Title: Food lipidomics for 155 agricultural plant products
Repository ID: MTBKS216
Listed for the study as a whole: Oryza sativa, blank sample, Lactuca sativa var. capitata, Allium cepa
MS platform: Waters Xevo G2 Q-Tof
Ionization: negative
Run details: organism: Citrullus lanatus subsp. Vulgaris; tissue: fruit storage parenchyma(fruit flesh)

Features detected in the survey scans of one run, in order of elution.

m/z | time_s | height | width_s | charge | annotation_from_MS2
721.5040 | 238 | 6.1e3 | 5 | 1 | PG 32:0, C38H75O10P [M-H]-
383.3530 | 238 | 3.7e3 | 9 | - | 2-Hydroxylignoceric acid, C24H48O3 [M-H]-
790.5155 | 239 | 6.4e2 | 6 | - |
712.4954 | 240 | 1.8e4 | 5 | 1 | PE 34:3, C39H72NO8P [M-H]-
383.3556 | 240 | 7.3e3 | 6 | 1 | 2-Hydroxylignoceric acid, C24H48O3 [M-H]-
821.5447 | 240 | 6.9e3 | 6 | 1 |
800.5470 | 240 | 6.6e3 | 7 | 1 | PC 34:3, C42H78NO8P [M+HCOO]-
811.5203 | 240 | 1.2e3 | 6 | - |
824.5460 | 240 | 6.8e2 | 6 | - |
700.4895 | 241 | 8.4e2 | 7 | - |
826.5638 | 243 | 1.2e4 | 8 | 1 | C45H81NO10P-
747.5204 | 243 | 1.2e4 | 6 | 1 | PG 34:1, C40H77O10P [M-H]-
861.5514 | 243 | 1.1e4 | 7 | 1 | PI 36:2, C45H83O13P [M-H]-
685.4822 | 243 | 4.2e3 | 7 | 1 |
738.5096 | 244 | 1.3e4 | 7 | 1 | PE 36:4, C41H74NO8P [M-H]-
876.5605 | 244 | 6.3e2 | 5 | 1 |
961.6118 | 245 | 4.7e3 | 4 | 1 |
951.5903 | 245 | 6.8e2 | 7 | - |
843.5606 | 245 | 5.7e2 | 8 | - |
849.5486 | 246 | 8.9e2 | 6 | - |
878.5115 | 247 | 6.1e2 | 5 | - |
788.5531 | 247 | 6.0e2 | 4 | - |
711.4988 | 247 | 3.4e3 | 10 | - |
688.4913 | 248 | 1.1e3 | 7 | - |
987.6281 | 248 | 4.8e3 | 4 | 1 |
977.5949 | 248 | 1.7e3 | 4 | 1 |
816.5408 | 248 | 7.7e2 | 12 | - |
1004.6137 | 248 | 1.5e3 | 4 | 1 |
773.5356 | 249 | 7.0e2 | 7 | 1 |
819.5524 | 250 | 8.7e2 | 3 | - |
814.5318 | 250 | 6.5e2 | 2 | - |
178.8422 | 250 | 1.9e3 | 44 | - |
797.5402 | 250 | 1.0e3 | 3 | - |
776.5450 | 250 | 6.3e2 | 6 | - |
792.5363 | 250 | 6.0e2 | 7 | - |
1430.0332 | 251 | 8.4e2 | 5 | 1 |
802.5613 | 252 | 1.2e4 | 7 | 1 |
397.3691 | 252 | 1.5e3 | 5 | 1 |
1472.0670 | 252 | 1.2e3 | 6 | 1 |
814.5477 | 252 | 7.4e2 | 6 | - |
109.0332 | 252 | 6.0e2 | 5 | - |
714.5080 | 253 | 3.0e4 | 5 | 1 | PE 34:2, C39H74NO8P [M-H]-
840.5523 | 253 | 2.1e3 | 7 | 1 |
815.5307 | 253 | 1.1e3 | 5 | - |
1494.0773 | 253 | 6.9e2 | 5 | - |
823.5601 | 254 | 7.8e3 | 4 | 1 |
813.5300 | 254 | 2.0e3 | 5 | - |
828.5773 | 257 | 9.8e3 | 12 | 1 |
863.5656 | 257 | 9.4e3 | 6 | 1 | PI 36:1, C45H85O13P [M-H]-
687.5000 | 257 | 5.1e3 | 8 | 1 |
741.5276 | 258 | 5.1e3 | 8 | 1 |
749.5346 | 259 | 5.5e3 | 5 | 1 |
963.6288 | 259 | 2.8e3 | 5 | 1 |
953.5972 | 259 | 6.0e2 | 6 | - |
804.5564 | 259 | 5.8e2 | 4 | - |
845.5680 | 260 | 8.6e2 | 9 | - |
980.6191 | 260 | 6.3e2 | 7 | - |
818.5452 | 260 | 8.1e2 | 5 | - |
713.5133 | 262 | 4.1e3 | 7 | - |
819.5514 | 262 | 7.5e2 | 11 | - |
176.8448 | 263 | 8.9e2 | 5 | - |
109.0404 | 263 | 8.6e2 | 18 | - |
714.5125 | 264 | 1.8e3 | 3 | - |
775.5495 | 264 | 1.4e3 | 3 | - |
195.8111 | 264 | 6.3e2 | 4 | - |
799.5586 | 264 | 1.4e3 | 4 | 1 |
816.5611 | 265 | 1.2e3 | 7 | - |
176.8422 | 265 | 9.3e2 | 2 | - |
979.6133 | 265 | 6.8e2 | 5 | - |
180.8399 | 265 | 6.4e2 | 5 | - |
728.5213 | 265 | 9.0e2 | 3 | 1 |
770.5359 | 265 | 2.1e3 | 3 | 1 |
776.5557 | 265 | 6.8e2 | 2 | - |
1006.6320 | 265 | 7.4e2 | 6 | - |
411.3839 | 266 | 2.1e3 | 4 | 1 |
989.6434 | 266 | 2.6e3 | 7 | 1 |
821.5625 | 266 | 1.1e3 | 2 | - |
794.5476 | 266 | 6.2e2 | 13 | - |
1477.1002 | 268 | 1.1e3 | 5 | 1 |
1435.0530 | 268 | 9.7e2 | 5 | - |
716.5242 | 269 | 3.2e4 | 5 | 1 | PE 34:1, C39H76NO8P [M-H]-
804.5772 | 269 | 1.6e4 | 9 | 1 |
825.5754 | 269 | 4.8e3 | 5 | 1 |
815.5484 | 269 | 1.8e3 | 4 | - |
842.5614 | 269 | 1.4e3 | 5 | 1 |
817.5467 | 269 | 1.0e3 | 5 | - |
1434.0752 | 270 | 1.3e3 | 4 | - |
784.5524 | 271 | 1.6e3 | 6 | - |
1502.1165 | 272 | 6.0e2 | 6 | 1 |
742.5403 | 274 | 9.1e3 | 9 | 1 |
830.5928 | 275 | 1.8e4 | 10 | 1 | PC 36:2, C44H84NO8P [M+HCOO]-
178.8440 | 279 | 1.3e3 | 13 | - |
847.5866 | 280 | 1.3e3 | 17 | - |
820.5634 | 280 | 1.2e3 | 19 | 1 |
801.5695 | 280 | 1.9e3 | 4 | - |
715.5311 | 280 | 1.5e3 | 8 | - |
571.5050 | 280 | 5.7e2 | 3 | - |
821.5701 | 281 | 1.2e3 | 18 | - |
802.5828 | 281 | 1.4e3 | 4 | - |
791.5510 | 281 | 6.3e2 | 4 | 1 |
777.5699 | 281 | 5.8e2 | 4 | 1 |
820.5683 | 282 | 1.3e3 | 5 | - |
716.5326 | 282 | 1.1e3 | 6 | - |
598.5181 | 282 | 1.1e3 | 3 | - |
180.8402 | 282 | 7.8e2 | 6 | - |
581.5289 | 282 | 2.5e3 | 3 | 1 |
992.6667 | 283 | 1.2e3 | 5 | - |
367.3579 | 283 | 6.0e2 | 2 | 1 |
730.5397 | 283 | 7.7e2 | 2 | - |
814.5681 | 283 | 6.6e2 | 7 | - |
822.5761 | 284 | 6.6e2 | 7 | - |
981.6406 | 284 | 6.5e2 | 3 | 1 |
991.6659 | 284 | 1.5e3 | 3 | - |
822.5623 | 284 | 7.2e2 | 4 | - |
845.5867 | 285 | 1.6e3 | 6 | - |
158.9751 | 285 | 5.8e2 | 4 | - |
827.5908 | 286 | 8.0e3 | 5 | 1 |
844.5838 | 286 | 3.0e3 | 5 | - |
817.5628 | 286 | 2.5e3 | 5 | 1 |
195.8104 | 287 | 6.0e2 | 5 | - |
195.8130 | 289 | 8.2e2 | 3 | - |
819.6033 | 289 | 5.6e2 | 3 | - |
860.6497 | 290 | 1.2e3 | 3 | 1 |
877.6379 | 290 | 6.4e2 | 5 | - |
850.6170 | 290 | 8.1e2 | 2 | - |
798.5670 | 291 | 8.5e2 | 5 | - |
805.5772 | 291 | 6.9e2 | 6 | - |
821.5725 | 292 | 6.5e2 | 3 | - |
178.8419 | 292 | 1.8e3 | 73 | - |
197.8086 | 292 | 1.1e3 | 6 | - |
804.5717 | 292 | 7.9e2 | 11 | - |
195.8105 | 294 | 7.2e2 | 7 | - |
744.5563 | 294 | 1.1e4 | 5 | 1 |
812.5775 | 296 | 1.4e3 | 6 | - |
884.5718 | 296 | 6.8e2 | 9 | - |
831.5960 | 297 | 5.7e2 | 2 | - |
832.6074 | 298 | 7.4e3 | 11 | - |
822.5781 | 298 | 1.8e3 | 9 | - |
833.6109 | 299 | 4.4e3 | 8 | - |
849.5977 | 299 | 1.5e3 | 7 | - |
834.6146 | 301 | 1.0e3 | 12 | 1 |
823.5811 | 301 | 8.5e2 | 8 | - |
180.8407 | 302 | 9.6e2 | 10 | - |
195.8100 | 302 | 6.9e2 | 5 | - |
824.5821 | 303 | 5.8e2 | 2 | - |
874.6647 | 304 | 1.2e3 | 3 | - |
864.6335 | 304 | 6.2e2 | 4 | 1 |
771.5708 | 304 | 6.0e2 | 5 | - |
770.5729 | 305 | 1.4e3 | 5 | 1 |
849.5998 | 305 | 1.1e3 | 2 | - |
100.9344 | 305 | 5.8e2 | 4 | - |
158.9730 | 305 | 8.4e2 | 1 | - |
804.5682 | 305 | 6.1e2 | 4 | - |
842.5908 | 306 | 5.8e2 | 8 | - |
831.5995 | 307 | 9.8e2 | 2 | - |
849.5859 | 307 | 6.9e2 | 1 | - |
847.5875 | 307 | 6.4e2 | 3 | - |
819.5731 | 307 | 6.2e2 | 4 | - |
830.6020 | 308 | 1.2e3 | 6 | - |
829.5968 | 308 | 1.2e3 | 3 | - |
219.8466 | 308 | 6.3e2 | 6 | - |
830.5917 | 309 | 1.2e3 | 3 | - |
180.8397 | 309 | 9.1e2 | 8 | - |
199.8060 | 309 | 5.8e2 | 8 | - |
849.5991 | 309 | 7.5e2 | 4 | - |
197.8091 | 309 | 9.9e2 | 15 | - |
599.5245 | 309 | 7.5e2 | 4 | - |
609.5579 | 310 | 2.3e3 | 4 | 1 |
195.8091 | 310 | 7.9e2 | 4 | - |
626.5473 | 310 | 1.2e3 | 4 | 1 |
176.8439 | 312 | 1.6e3 | 12 | - |
195.8133 | 312 | 6.7e2 | 5 | - |
180.8419 | 312 | 6.6e2 | 7 | - |
197.8072 | 314 | 9.7e2 | 3 | - |
842.5908 | 314 | 6.3e2 | 5 | - |
833.6013 | 315 | 8.3e2 | 3 | - |
888.6783 | 317 | 7.6e3 | 5 | 1 | C49H94NO12-
905.6677 | 317 | 5.1e3 | 5 | 1 |
881.6522 | 317 | 8.6e2 | 5 | - |
956.6652 | 317 | 6.7e2 | 5 | - |
1003.6593 | 317 | 6.2e2 | 5 | - |
842.6712 | 317 | 2.8e3 | 4 | 1 |
930.6903 | 317 | 5.6e2 | 3 | 1 |
878.6497 | 318 | 5.3e3 | 5 | 1 |
927.7013 | 318 | 7.6e2 | 4 | 1 |
940.6374 | 318 | 9.8e2 | 6 | 1 |
1022.5223 | 318 | 5.8e2 | 4 | - |
890.6765 | 320 | 9.0e2 | 2 | - |
773.5908 | 322 | 1.1e3 | 2 | 1 |
869.6188 | 322 | 6.0e2 | 3 | - |
195.8114 | 322 | 7.8e2 | 8 | - |
772.5851 | 323 | 2.3e3 | 5 | 1 |
868.6132 | 325 | 7.4e2 | 6 | - |
180.8399 | 326 | 1.1e3 | 9 | - |
842.6011 | 326 | 6.0e2 | 3 | - |
871.6509 | 327 | 6.6e2 | 2 | - |
869.6250 | 328 | 6.2e2 | 4 | - |
176.8445 | 329 | 1.1e3 | 11 | - |
870.6485 | 329 | 7.2e2 | 3 | - |
219.8458 | 330 | 5.6e2 | 5 | - |
